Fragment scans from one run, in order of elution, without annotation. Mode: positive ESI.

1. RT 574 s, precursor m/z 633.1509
strong (>30%): 633.1493
medium (5-30%): 356.0697
weak (<5%): 149.0571 223.0650 224.0677 225.0441 285.0105 287.0054 355.0632 357.0686 358.0733 361.0253 372.1088 631.4554

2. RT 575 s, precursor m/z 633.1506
strong (>30%): 633.1490
medium (5-30%): 357.0687
weak (<5%): 149.0463 223.0648 224.0667 225.0627 266.9984 285.0002 287.0172 288.0070 299.0623 300.0661 311.3019 355.0715 356.0668 359.0258 361.0281 371.1050 373.0835

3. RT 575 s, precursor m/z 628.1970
strong (>30%): 223.0638 299.0620 355.0702
medium (5-30%): 73.0470 140.0675 147.0675 224.0664 225.0430 242.8476 266.9983 281.0514 285.0111 300.0634 331.1071 341.0231 356.0688 357.0746 359.0296 360.0258 371.0998 372.1082 429.0975

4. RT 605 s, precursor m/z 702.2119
strong (>30%): 223.0641 299.0631 355.0716 356.0681 359.0273
medium (5-30%): 184.8883 225.0471 267.0002 281.0527 282.0535 285.0109 286.0099 301.0619 341.0199 342.0193 357.0712 358.0659 360.0281 371.1023 372.1077 429.0920 430.0866

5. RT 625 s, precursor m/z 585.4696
strong (>30%): 585.4698
medium (5-30%): 299.1372
weak (<5%): 80.9489 123.0416 184.8919 282.2783 284.8162 558.0165

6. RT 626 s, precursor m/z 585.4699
strong (>30%): 585.4712
weak (<5%): 80.9490 82.9441 181.0815 280.2616 282.2827 284.8138 299.1409

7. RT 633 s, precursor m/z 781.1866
strong (>30%): 781.1874
medium (5-30%): 355.0701 356.0699 357.0660
weak (<5%): 147.0668 223.0635 224.0659 225.0463 227.0400 281.0512 282.0527 285.0108 299.0638 301.0753 342.7759 342.9992 358.0696 359.0276 360.0258 361.0257 373.1021 431.0880

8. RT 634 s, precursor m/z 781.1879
strong (>30%): 781.1863
medium (5-30%): 355.0710 356.0690 357.0710
weak (<5%): 149.0444 223.0616 225.0421 227.0383 284.8126 285.0107 299.0660 300.0629 301.0598 359.0302 360.0317 361.0262 362.0332 371.0979 372.0981 373.1031 429.0858 431.0927

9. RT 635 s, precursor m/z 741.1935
strong (>30%): 149.0446 281.0507 299.0623 359.0306 415.0348
medium (5-30%): 147.0661 167.0567 221.0874 225.0423 239.0965 282.0520 284.8131 300.0659 301.0612 326.9652 341.0197 355.0685 360.0323 361.0228 416.0383 417.0305 429.0848

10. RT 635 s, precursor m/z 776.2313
strong (>30%): 299.0614 355.0721 356.0725 371.1029
medium (5-30%): 190.9041 223.0622 224.0636 225.0450 281.0522 282.0491 285.0117 297.0838 300.0588 341.0224 342.0186 357.0716 358.0704 359.0316 360.0275 372.1035 429.0920 430.0945

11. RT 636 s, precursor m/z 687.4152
strong (>30%): 687.4189
medium (5-30%): 190.9026 284.8116 291.1233 685.4283 685.5209

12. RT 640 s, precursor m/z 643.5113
strong (>30%): 643.5140
weak (<5%): 80.9498 138.9030 190.9016 237.1151 239.0902 279.1590 284.8070 640.4282 641.3113 641.4968

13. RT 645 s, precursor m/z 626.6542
strong (>30%): 623.0340 624.0352
medium (5-30%): 190.9037 355.0720 477.9869 478.9972 541.0071 542.0067 623.3676 625.0462
weak (<5%): 206.8930 253.1106 325.1684 351.9590 394.9675 415.9789 456.9899 476.9943 479.9880 540.0034 622.0259

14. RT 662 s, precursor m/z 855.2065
strong (>30%): 355.0721 855.2067
medium (5-30%): 223.0645 225.0506 299.0656 300.0636 356.0717 357.0703 359.0302 360.0295 361.0304 371.1011 373.1005 429.0894 430.0883 431.0842
weak (<5%): 73.0490 224.0662 285.0087 298.0841 341.0229 358.0676

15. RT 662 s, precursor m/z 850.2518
strong (>30%): 299.0627 355.0710 359.0296 371.1005
medium (5-30%): 223.0634 224.0656 225.0465 266.9991 281.0525 285.0084 286.0105 300.0656 341.0187 342.0221 356.0717 357.0687 360.0316 372.1061 373.0912 429.0887 430.0888 445.1217

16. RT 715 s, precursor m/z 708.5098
strong (>30%): 495.2666 551.3271 552.3286 607.3884 608.3973 663.4513
medium (5-30%): 123.0408 197.0773 216.9245 439.2047 441.2070 496.2740 497.2768 553.3403 609.3925 664.4598 665.4630 706.3575
weak (<5%): 271.1200 705.4735

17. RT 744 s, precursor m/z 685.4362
strong (>30%): 685.4344
medium (5-30%): 123.0438 158.9649 237.1085
weak (<5%): 64.9784 90.9743 124.0491 129.9879 181.0887 191.0310 193.0822 216.9230 219.1020 226.9538 267.1223 311.0100 683.4280 683.6321

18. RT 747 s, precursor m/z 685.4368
strong (>30%): 685.4349
medium (5-30%): 90.9766 158.9659 181.0836 184.8920 216.9244 226.9506 295.1521 683.4365 683.6216
weak (<5%): 123.0415 132.9876 281.1325 397.1764

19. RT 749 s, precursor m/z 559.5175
strong (>30%): 559.5173
medium (5-30%): 90.9775 123.0423 137.0559 158.9670 181.0841
weak (<5%): 135.0051 162.9986 177.0912 179.0652 189.0172 197.0769 216.9221 226.9523 235.1283 239.0885 265.1049 267.1227 311.1438 501.3768 557.3846 557.4838

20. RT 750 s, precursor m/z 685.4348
strong (>30%): 685.4366
medium (5-30%): 123.0424 158.9672 216.9249 226.9534 323.1526
weak (<5%): 129.9904 161.0198 175.0326 195.1005 197.0793 223.0935 235.1277 237.1082 299.1082 309.1089 683.4391

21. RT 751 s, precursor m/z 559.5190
strong (>30%): 559.5157
medium (5-30%): 90.9790 123.0405 158.9654 197.0789 216.9230 251.1272
weak (<5%): 107.9693 218.9212 267.1139 317.2121 329.1548 351.2037 556.4161 557.3973

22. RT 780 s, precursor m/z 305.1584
strong (>30%): 305.1567
medium (5-30%): 91.0570 303.1399

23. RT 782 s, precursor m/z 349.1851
strong (>30%): 349.1831
medium (5-30%): 90.9770 291.1581 347.1694
weak (<5%): 163.0741 181.0844 235.0942 289.1389 291.1225 293.1372

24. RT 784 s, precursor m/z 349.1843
strong (>30%): 349.1835
medium (5-30%): 347.1664
weak (<5%): 291.1583

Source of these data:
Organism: Homo sapiens
MS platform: maXis
Preparation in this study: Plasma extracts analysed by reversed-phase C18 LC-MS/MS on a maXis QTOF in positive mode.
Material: blood plasma
Method: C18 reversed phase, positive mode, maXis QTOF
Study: ONR - Human-Plasma - QTOF
